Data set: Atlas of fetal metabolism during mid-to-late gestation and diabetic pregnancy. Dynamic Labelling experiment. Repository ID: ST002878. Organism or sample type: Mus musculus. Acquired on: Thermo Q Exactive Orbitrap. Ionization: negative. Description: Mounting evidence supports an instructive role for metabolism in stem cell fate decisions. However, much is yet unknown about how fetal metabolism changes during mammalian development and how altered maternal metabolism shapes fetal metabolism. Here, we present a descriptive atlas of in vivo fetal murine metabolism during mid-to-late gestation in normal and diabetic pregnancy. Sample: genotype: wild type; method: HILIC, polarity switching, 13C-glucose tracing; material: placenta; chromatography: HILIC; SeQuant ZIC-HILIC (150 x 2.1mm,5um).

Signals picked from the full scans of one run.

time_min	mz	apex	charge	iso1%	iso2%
1.15	82.960	7.9e3	-	-	-
1.20	173.956	2.1e4	-	-	-
1.20	490.993	9.4e3	-	-	-
1.20	288.057	8.3e3	-	-	-
1.20	191.019	8.0e3	-	-	-
1.20	211.108	6.4e3	-	-	-
1.25	411.088	1.3e4	-	-	-
1.25	296.113	9.4e3	-	-	-
1.25	357.883	8.7e3	-	-	-
1.25	254.906	8.2e3	-	-	-
1.31	343.062	2.3e4	-	-	-
1.31	513.971	1.1e4	-	-	-
1.31	595.963	1.0e4	-	-	-
1.31	462.853	9.9e3	-	-	-
1.31	188.092	9.3e3	-	-	-
1.31	116.919	8.0e3	-	-	-
1.31	375.289	7.3e3	-	-	-
1.37	156.943	1.0e4	-	-	-
1.37	273.882	9.2e3	-	-	-
1.37	551.956	7.6e3	-	-	-
1.37	109.933	6.7e3	-	-	-
1.42	439.874	9.9e3	-	-	-
1.42	233.923	9.8e3	-	-	-
1.42	278.928	8.5e3	-	-	-
1.48	224.012	4.3e4	-	-	-
1.48	210.931	2.7e4	-	-	-
1.48	316.879	1.5e4	-	-	-
1.69	762.506	2.2e5	-	-	-
1.69	774.539	1.2e5	-	-	-
1.69	742.537	8.0e4	-	-	-
1.69	187.096	7.3e4	-	-	-
1.74	223.027	2.1e5	-	-	-
1.74	70.317	1.9e5	-	-	-
1.74	816.537	1.7e5	1	56	-
1.74	291.123	1.4e5	-	-	-
1.74	892.566	1.4e5	-	-	-
1.74	750.542	1.4e5	-	-	-
1.74	201.123	1.3e5	-	-	-
1.74	241.180	1.1e5	-	-	-
1.74	269.138	1.0e5	-	-	-
1.74	336.326	9.6e4	-	-	-
1.74	261.149	9.0e4	-	-	-
1.74	197.153	8.5e4	-	-	-
1.74	224.128	7.0e4	-	-	-
1.79	185.153	2.2e5	-	-	-
1.79	894.584	2.0e5	1	51	-
1.79	698.556	1.8e5	1	54	-
1.79	239.059	1.8e5	-	-	-
1.79	210.149	1.8e5	-	-	-
1.79	355.167	1.7e5	-	-	-
1.79	233.154	1.7e5	-	-	-
1.79	246.056	1.5e5	-	-	-
1.79	265.107	1.5e5	-	-	-
1.79	840.537	1.5e5	-	-	-
1.79	351.217	1.4e5	-	-	-
1.79	306.206	1.3e5	-	-	-
1.79	734.532	1.2e5	-	-	-
1.79	386.181	1.2e5	-	-	-
1.79	196.064	1.1e5	-	-	-
1.79	139.111	1.0e5	-	-	-
1.79	854.589	8.9e4	-	-	-
1.79	145.049	7.9e4	-	-	-
1.79	93.619	7.7e4	-	-	-
1.79	269.103	7.5e4	-	-	-
1.79	141.091	6.4e4	-	-	-
1.83	616.469	2.1e5	-	-	-
1.83	364.225	1.2e5	-	-	-
1.83	826.558	1.1e5	-	-	-
1.83	136.890	1.1e5	-	-	-
1.83	211.133	9.9e4	-	-	-
1.83	208.133	8.7e4	-	-	-
1.83	461.159	5.2e4	-	-	-
1.88	155.106	1.7e5	-	-	-
1.88	896.597	8.2e4	-	-	-
1.88	417.178	7.7e4	-	-	-
1.94	277.155	2.0e5	-	-	-
1.94	328.248	1.4e5	-	-	-
1.94	99.044	9.3e4	-	-	-
1.94	156.102	9.1e4	-	-	-
1.94	185.117	8.2e4	-	-	-
1.94	113.059	7.2e4	-	-	-
1.94	155.070	7.2e4	-	-	-
1.94	107.035	5.0e4	-	-	-
1.94	153.091	3.6e4	-	-	-
1.94	169.086	3.4e4	-	-	-
1.99	381.202	9.3e4	-	-	-
1.99	159.101	6.0e4	-	-	-
1.99	142.122	4.2e4	-	-	-
1.99	107.049	3.9e4	-	-	-
2.05	194.117	1.8e5	-	-	-
2.05	171.101	1.6e5	-	-	-
2.05	151.039	1.1e5	-	-	-
2.05	145.086	5.7e4	-	-	-
2.09	112.984	2.2e5	-	-	-
2.09	483.115	1.4e5	-	-	-
2.09	347.222	1.3e5	-	-	-
2.09	138.055	7.8e4	-	-	-
2.09	149.059	5.9e4	-	-	-
2.09	199.096	5.7e4	-	-	-
2.09	215.091	5.1e4	-	-	-
2.09	183.138	4.4e4	-	-	-
2.09	260.128	2.6e4	-	-	-
2.09	125.059	1.7e4	-	-	-
2.15	203.001	1.2e5	-	-	-
2.15	216.123	1.1e5	-	-	-
2.15	215.139	7.4e4	-	-	-
2.15	241.118	6.5e4	-	-	-
2.15	293.150	5.8e4	-	-	-
2.15	130.086	4.6e4	-	-	-
2.15	248.053	4.6e4	-	-	-
2.15	136.047	4.5e4	-	-	-
2.15	166.045	3.8e4	-	-	-
2.15	241.143	3.7e4	-	-	-
2.15	152.070	3.5e4	-	-	-
2.15	181.061	2.5e4	-	-	-
2.15	296.113	2.1e4	-	-	-
2.20	93.033	2.1e5	-	-	-
2.20	79.956	1.1e5	-	-	-
2.20	156.065	5.7e4	-	-	-
2.20	224.012	5.1e4	-	-	-
2.20	166.060	4.5e4	-	-	-
2.20	137.023	3.9e4	-	-	-
2.20	201.112	3.9e4	-	-	-
2.20	122.966	3.4e4	-	-	-
2.20	148.042	3.1e4	-	-	-
2.20	103.039	2.9e4	-	-	-
2.20	94.992	2.9e4	-	-	-
2.20	380.185	2.3e4	-	-	-
2.20	226.009	1.9e4	-	-	-
2.20	166.062	1.5e4	-	-	-
2.26	206.046	1.5e5	-	-	-
2.26	215.046	1.3e5	-	-	-
2.26	377.141	1.3e5	-	-	-
2.26	355.097	9.2e4	-	-	-
2.26	290.028	3.3e4	-	-	-
2.26	387.997	2.7e4	-	-	-
2.26	99.924	2.2e4	-	-	-
2.26	204.912	1.8e4	-	-	-
2.26	321.010	1.8e4	-	-	-
2.26	74.989	1.7e4	-	-	-
2.26	169.052	1.6e4	-	-	-
2.26	414.012	1.1e4	-	-	-
2.26	139.039	1.1e4	-	-	-
2.31	115.039	1.5e5	-	-	-
2.31	253.086	4.7e4	-	-	-
2.31	142.050	4.4e4	-	-	-
2.31	209.089	2.7e4	-	-	-
2.31	250.036	1.7e4	-	-	-
2.31	119.034	1.3e4	-	-	-
2.37	194.905	2.0e5	-	-	-
2.37	173.985	5.0e4	-	-	-
2.37	194.048	4.1e4	-	-	-
2.37	166.046	3.5e4	-	-	-
2.37	312.010	3.5e4	-	-	-
2.37	132.922	3.3e4	-	-	-
2.37	126.000	3.1e4	-	-	-
2.37	343.062	3.1e4	-	-	-
2.37	241.072	3.0e4	-	-	-
2.37	195.905	2.9e4	-	-	-
2.37	114.935	2.5e4	-	-	-
2.37	228.931	2.0e4	-	-	-
2.37	171.999	2.0e4	-	-	-
2.37	117.927	2.0e4	-	-	-
2.37	377.982	1.8e4	-	-	-
2.37	358.141	1.4e4	-	-	-
2.37	281.902	1.4e4	-	-	-
2.37	171.076	1.3e4	-	-	-
2.37	284.023	1.2e4	-	-	-
2.37	296.876	1.2e4	-	-	-
2.37	447.963	1.2e4	-	-	-
2.42	154.946	2.1e5	-	-	-
2.42	173.956	3.1e4	-	-	-
2.42	208.060	2.9e4	-	-	-
2.42	140.977	2.3e4	-	-	-
2.42	155.946	2.3e4	-	-	-
2.42	395.089	2.2e4	-	-	-
2.42	188.938	2.0e4	-	-	-
2.42	174.953	2.0e4	-	-	-
2.42	272.018	2.0e4	-	-	-
2.42	120.055	1.9e4	-	-	-
2.42	121.051	1.5e4	-	-	-
2.42	380.861	1.4e4	-	-	-
2.42	603.118	1.3e4	-	-	-
2.47	109.028	1.2e5	-	-	-
2.47	144.044	5.6e4	-	-	-
2.47	410.041	3.1e4	-	-	-
2.47	491.989	2.8e4	-	-	-
2.47	118.040	2.5e4	-	-	-
2.47	219.939	1.9e4	-	-	-
2.47	297.916	1.7e4	-	-	-
2.47	133.051	1.4e4	-	-	-
2.47	261.068	1.2e4	-	-	-
2.47	114.055	1.2e4	-	-	-
2.52	298.913	6.7e4	-	-	-
2.52	188.034	5.8e4	-	-	-
2.52	272.883	4.3e4	-	-	-
2.52	245.092	4.1e4	-	-	-
2.52	121.032	2.5e4	-	-	-
2.52	121.024	2.4e4	-	-	-
2.52	149.026	1.6e4	-	-	-
